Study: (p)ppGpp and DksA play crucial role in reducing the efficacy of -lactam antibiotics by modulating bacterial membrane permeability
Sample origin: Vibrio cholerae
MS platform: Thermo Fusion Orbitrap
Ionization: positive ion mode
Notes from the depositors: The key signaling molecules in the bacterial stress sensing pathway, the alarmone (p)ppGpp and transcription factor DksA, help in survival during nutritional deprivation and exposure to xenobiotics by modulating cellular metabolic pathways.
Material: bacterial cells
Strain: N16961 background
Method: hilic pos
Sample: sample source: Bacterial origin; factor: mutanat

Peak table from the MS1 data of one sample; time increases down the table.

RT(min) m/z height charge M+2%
1.87 232.174 4.9e3 - -
1.87 95.024 4.7e3 - -
1.90 739.988 7.1e4 - -
1.90 360.977 3.8e4 - -
1.90 741.984 2.8e4 - -
1.90 883.540 2.5e4 - -
1.90 362.974 1.9e4 - -
1.90 362.759 1.9e4 - -
1.90 358.228 1.5e4 - -
1.90 243.170 9.1e3 - -
1.90 349.514 8.5e3 - -
1.90 359.983 4.9e3 - -
1.93 728.005 3.5e4 - -
1.93 627.990 7.8e3 - -
1.93 216.159 6.3e3 - -
1.93 148.097 5.9e3 - -
1.93 250.976 5.4e3 - -
1.96 483.020 1.1e4 - -
1.96 197.973 7.6e3 - -
1.96 482.022 6.9e3 - -
1.99 768.538 2.9e4 - -
1.99 885.537 2.4e4 - -
1.99 725.529 2.2e4 1 -
1.99 356.983 2.0e4 - -
1.99 161.092 1.4e4 - -
1.99 738.987 1.1e4 - -
1.99 108.993 1.0e4 - -
1.99 199.970 8.0e3 - -
1.99 469.339 7.9e3 - -
1.99 411.983 7.2e3 - -
1.99 163.123 7.1e3 - -
1.99 431.016 6.5e3 - -
1.99 295.118 6.1e3 - -
1.99 623.996 5.2e3 - -
1.99 985.073 5.0e3 - -
1.99 158.981 4.8e3 - -
1.99 457.517 4.7e3 - -
2.02 881.543 1.7e4 - -
2.02 616.527 8.3e3 - -
2.02 456.518 6.9e3 - -
2.02 347.516 6.9e3 - -
2.02 614.530 5.8e3 - -
2.02 396.046 5.6e3 - -
2.02 378.012 4.9e3 - -
2.05 303.979 1.5e4 - -
2.05 246.097 1.1e4 - -
2.05 559.529 8.0e3 - -
2.05 820.072 6.9e3 - -
2.05 362.555 5.9e3 - -
2.05 192.175 5.7e3 - -
2.05 203.081 5.5e3 - -
2.08 871.577 1.3e4 - -
2.08 490.233 1.0e4 - -
2.08 880.545 8.5e3 - -
2.08 724.014 7.8e3 - -
2.08 682.991 6.2e3 - -
2.08 481.023 4.7e3 - -
2.11 882.541 2.4e4 - -
2.11 307.974 1.5e4 - -
2.11 394.283 9.4e3 - -
2.11 567.518 9.1e3 - -
2.11 485.018 5.1e3 - -
2.11 415.977 4.9e3 - -
2.14 139.050 1.9e4 - -
2.14 130.086 1.8e4 - -
2.14 121.040 1.1e4 - -
2.14 519.986 8.9e3 - -
2.14 743.982 8.4e3 - -
2.14 685.568 6.9e3 - -
2.14 309.971 5.8e3 - -
2.14 668.052 5.2e3 - -
2.14 235.119 4.9e3 - -
2.17 252.109 4.5e4 1 -
2.17 426.262 3.4e4 1 -
2.17 720.019 1.8e4 - -
2.17 888.532 9.0e3 - -
2.17 116.071 6.2e3 - -
2.17 928.075 6.1e3 - -
2.17 403.515 5.2e3 - -
2.20 332.331 6.8e4 1 -
2.20 305.976 2.2e4 - -
2.20 815.079 1.1e4 - -
2.20 617.525 1.0e4 - -
2.20 615.528 8.7e3 - -
2.20 663.058 7.1e3 - -
2.20 424.246 6.1e3 - -
2.20 791.573 6.1e3 - -
2.20 193.108 6.0e3 - -
2.23 562.525 4.3e4 - -
2.23 563.524 4.2e4 - -
2.23 566.519 1.4e4 - -
2.23 925.081 8.4e3 - -
2.23 377.014 7.8e3 - -
2.23 688.564 6.3e3 - -
2.23 343.006 5.9e3 - -
2.23 143.082 5.8e3 - -
2.23 740.985 4.9e3 - -
2.26 656.070 5.4e4 - -
2.26 978.084 2.1e4 - -
2.26 560.528 1.7e4 - -
2.26 422.548 9.5e3 - -
2.26 456.519 8.4e3 - -
2.26 455.520 7.0e3 - -
2.26 564.023 5.8e3 - -
2.26 466.983 5.6e3 - -
2.29 664.058 3.9e4 - -
2.29 819.074 3.7e4 1 -
2.29 723.532 2.6e4 - -
2.29 565.521 2.4e4 - -
2.29 714.564 2.2e4 - -
2.29 887.534 1.1e4 - -
2.29 402.517 5.6e3 - -
2.31 870.080 5.3e4 - -
2.31 364.552 5.2e4 - -
2.31 557.053 4.4e4 - -
2.31 420.551 3.3e4 - -
2.31 561.527 2.7e4 - -
2.31 979.082 2.7e4 - -
2.31 500.055 2.7e4 - -
2.31 722.533 2.5e4 - -
2.31 884.538 2.4e4 - -
2.31 475.551 2.0e4 - -
2.31 526.557 1.5e4 - -
2.31 524.560 1.3e4 - -
2.31 288.041 1.2e4 - -
2.31 579.561 1.1e4 - -
2.31 792.573 1.0e4 1 81
2.31 362.555 1.0e4 - -
2.31 449.049 9.9e3 - -
2.31 929.074 8.6e3 1 -
2.31 605.562 8.5e3 - -
2.31 528.554 8.1e3 - -
2.31 105.090 7.9e3 - -
2.31 795.567 7.7e3 - -
2.31 709.574 6.5e3 - -
2.31 684.569 5.9e3 - -
2.31 577.564 5.4e3 - -
2.31 719.538 5.3e3 - -
2.31 982.576 5.2e3 - -
2.34 603.066 6.8e4 - -
2.34 723.052 6.8e4 1 20
2.34 495.063 5.4e4 1 -
2.34 88.064 4.7e4 - -
2.34 604.065 4.6e4 - -
2.34 418.554 4.5e4 - -
2.34 337.052 3.2e4 - -
2.34 470.559 3.0e4 - -
2.34 981.079 2.7e4 - -
2.34 363.553 2.7e4 - -
2.34 552.559 2.7e4 - -
2.34 553.557 2.6e4 - -
2.34 817.077 2.3e4 1 -
2.34 712.567 2.2e4 - -
2.34 721.534 2.1e4 - -
2.34 872.576 1.8e4 - -
2.34 286.044 1.7e4 - -
2.34 390.055 1.5e4 - -
2.34 868.083 1.4e4 - -
2.34 313.546 1.3e4 - -
2.34 550.562 1.3e4 - -
2.34 977.085 1.2e4 - -
2.34 870.579 9.8e3 - -
2.34 430.017 8.7e3 - -
2.34 580.559 8.5e3 - -
2.34 739.569 8.2e3 - -
2.34 343.042 7.7e3 - -
2.34 581.558 7.3e3 - -
2.34 712.829 6.9e3 - -
2.34 687.564 6.5e3 - -
2.34 740.566 6.2e3 - -
2.34 457.518 6.1e3 - -
2.34 710.834 4.9e3 - -
2.37 366.549 4.7e4 - -
2.37 473.554 4.5e4 - -
2.37 549.065 4.1e4 - -
2.37 392.052 3.6e4 - -
2.37 474.552 3.3e4 - -
2.37 71.037 3.3e4 - -
2.37 397.045 3.0e4 - -
2.37 611.055 2.9e4 1 -
2.37 713.566 2.5e4 - -
2.37 172.956 2.3e4 - -
2.37 874.574 2.2e4 - -
2.37 875.572 2.1e4 1 43
2.37 548.066 2.0e4 - -
2.37 291.038 1.7e4 - -
2.37 886.536 1.7e4 - -
2.37 825.064 1.3e4 - -
2.37 249.070 1.1e4 - -
2.37 927.078 1.0e4 - -
2.37 523.562 9.4e3 - -
2.37 396.046 8.8e3 - -
2.37 578.562 8.5e3 - -
2.37 484.019 6.9e3 - -
2.37 716.135 6.2e3 - -
2.37 366.049 5.8e3 - -
2.37 952.580 4.9e3 - -
2.40 442.060 6.3e4 - -
2.40 365.550 5.6e4 - -
2.40 339.049 5.4e4 - -
